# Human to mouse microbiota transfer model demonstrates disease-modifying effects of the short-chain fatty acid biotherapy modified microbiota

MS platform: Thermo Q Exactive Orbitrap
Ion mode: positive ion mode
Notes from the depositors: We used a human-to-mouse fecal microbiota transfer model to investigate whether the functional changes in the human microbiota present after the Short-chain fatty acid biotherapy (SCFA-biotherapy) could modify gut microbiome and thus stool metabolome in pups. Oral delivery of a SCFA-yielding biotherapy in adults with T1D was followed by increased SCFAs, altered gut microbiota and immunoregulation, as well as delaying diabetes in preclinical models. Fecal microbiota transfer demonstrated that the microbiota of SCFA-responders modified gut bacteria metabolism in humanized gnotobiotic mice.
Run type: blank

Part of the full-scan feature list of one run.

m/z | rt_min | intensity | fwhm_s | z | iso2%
139.124 | 11.55 | 7.3e5 | 30 | - | -
132.103 | 11.55 | 7.1e5 | 13 | - | -
186.124 | 11.55 | 5.5e5 | 138 | - | -
127.073 | 11.57 | 3.4e6 | 16 | 1 | -
217.124 | 11.58 | 1.1e6 | 15 | - | -
240.111 | 11.58 | 7.0e5 | 18 | - | -
262.093 | 11.58 | 4.5e5 | 19 | - | -
218.129 | 11.60 | 9.8e6 | 18 | - | -
200.105 | 11.60 | 3.4e6 | 19 | - | -
195.135 | 11.65 | 2.2e6 | 16 | - | -
155.054 | 11.65 | 9.1e5 | 13 | - | -
164.092 | 11.74 | 9.8e5 | 18 | - | -
132.130 | 11.82 | 6.8e5 | 13 | - | -
132.103 | 11.88 | 1.0e6 | 18 | - | -
132.127 | 11.88 | 5.3e5 | 34 | - | -
132.122 | 11.89 | 6.7e5 | 51 | - | -
132.113 | 11.92 | 9.3e7 | 64 | 1 | -
133.111 | 11.92 | 9.8e5 | 59 | 1 | -
104.071 | 11.94 | 1.6e6 | 17 | 1 | -
132.097 | 12.03 | 8.1e5 | 6 | - | -
132.133 | 12.03 | 6.3e5 | 4 | - | -
128.938 | 12.03 | 4.4e5 | 9 | - | -
230.125 | 12.06 | 5.5e5 | 89 | - | -
128.945 | 12.12 | 4.9e5 | 17 | - | -
234.078 | 12.14 | 4.8e6 | 219 | - | -
352.254 | 12.15 | 6.0e5 | 90 | - | -
132.130 | 12.17 | 4.7e5 | 10 | - | -
128.944 | 12.17 | 4.4e5 | 18 | - | -
178.123 | 12.20 | 7.2e5 | 62 | - | -
211.130 | 12.20 | 6.4e5 | 14 | - | -
148.097 | 12.23 | 5.2e5 | 209 | - | -
256.060 | 12.25 | 4.3e5 | 72 | - | -
214.101 | 12.31 | 4.8e5 | 324 | - | -
235.081 | 12.31 | 4.6e5 | 122 | - | -
274.935 | 12.32 | 6.8e5 | 92 | - | -
124.100 | 12.37 | 1.2e7 | 17 | - | -
156.114 | 12.37 | 7.4e5 | 82 | - | -
102.128 | 12.37 | 5.0e5 | 103 | - | -
96.957 | 12.37 | 4.5e5 | 84 | - | -
104.071 | 12.39 | 1.6e6 | 193 | - | -
132.103 | 12.39 | 7.3e5 | 17 | - | -
128.944 | 12.40 | 5.3e5 | 17 | - | -
632.849 | 12.48 | 6.3e5 | 133 | - | -
570.849 | 12.48 | 4.7e5 | 115 | - | -
318.901 | 12.51 | 2.2e6 | 109 | 1 | -
395.216 | 12.55 | 6.5e5 | 152 | - | -
716.831 | 12.55 | 6.2e5 | 123 | - | -
351.251 | 12.57 | 5.7e6 | 119 | 2 | -
194.118 | 12.57 | 3.1e6 | 102 | - | -
402.883 | 12.57 | 9.4e5 | 105 | - | -
362.242 | 12.57 | 8.6e5 | 72 | - | -
106.972 | 12.58 | 9.5e5 | 110 | - | -
380.901 | 12.60 | 1.3e6 | 88 | - | -
486.869 | 12.62 | 5.2e5 | 121 | - | -
128.954 | 12.63 | 5.9e7 | 106 | 1 | -
234.918 | 12.63 | 7.5e6 | 98 | - | -
121.081 | 12.63 | 2.1e6 | 16 | - | -
340.882 | 12.63 | 1.9e6 | 102 | - | -
252.929 | 12.63 | 1.2e6 | 93 | - | -
464.883 | 12.63 | 7.6e5 | 112 | - | -
116.071 | 12.63 | 6.6e5 | 19 | - | -
122.085 | 12.65 | 1.0e8 | 15 | 1 | -
274.911 | 12.65 | 3.4e6 | 105 | - | -
296.919 | 12.65 | 2.4e6 | 96 | 1 | -
212.936 | 12.65 | 1.1e6 | 74 | - | -
121.088 | 12.65 | 9.7e5 | 15 | - | -
446.846 | 12.65 | 6.6e5 | 124 | - | -
186.945 | 12.65 | 4.6e5 | 192 | - | -
144.067 | 12.65 | 4.3e5 | 18 | - | -
168.947 | 12.66 | 9.8e6 | 93 | 1 | -
526.885 | 12.68 | 9.7e5 | 112 | - | -
380.875 | 12.68 | 8.5e5 | 125 | - | -
358.919 | 12.68 | 6.8e5 | 82 | - | -
122.072 | 12.69 | 6.7e5 | 9 | - | -
800.814 | 12.69 | 5.4e5 | 106 | - | -
122.092 | 12.71 | 6.7e5 | 15 | - | -
128.962 | 12.71 | 4.5e5 | 48 | - | -
424.865 | 12.72 | 4.7e5 | 108 | - | -
476.330 | 12.74 | 7.2e5 | 88 | 1 | -
167.104 | 12.75 | 9.0e5 | 16 | - | -
548.867 | 12.75 | 7.0e5 | 124 | 1 | -
137.984 | 12.80 | 5.1e5 | 240 | - | -
130.958 | 12.80 | 4.7e5 | 80 | - | -
475.326 | 12.83 | 2.4e6 | 129 | - | -
884.796 | 12.85 | 4.3e5 | 115 | - | -
88.076 | 12.86 | 5.9e5 | 28 | - | -
305.229 | 12.88 | 5.5e5 | 18 | - | -
144.081 | 12.94 | 1.5e6 | 86 | 1 | -
128.946 | 12.94 | 4.9e5 | 52 | - | -
161.108 | 12.94 | 4.6e5 | 63 | - | -
701.494 | 12.95 | 8.0e5 | 113 | 1 | -
128.964 | 12.95 | 6.0e5 | 72 | - | -
269.129 | 13.00 | 6.9e5 | 119 | - | -
174.086 | 13.03 | 5.0e5 | 24 | - | -
192.109 | 13.05 | 3.7e6 | 21 | - | -
173.104 | 13.14 | 4.6e5 | 118 | - | -
208.182 | 13.17 | 2.6e6 | 104 | - | -
162.930 | 13.18 | 1.2e6 | 217 | - | -
172.068 | 13.20 | 4.4e6 | 20 | - | -
128.082 | 13.22 | 4.8e5 | 75 | - | -
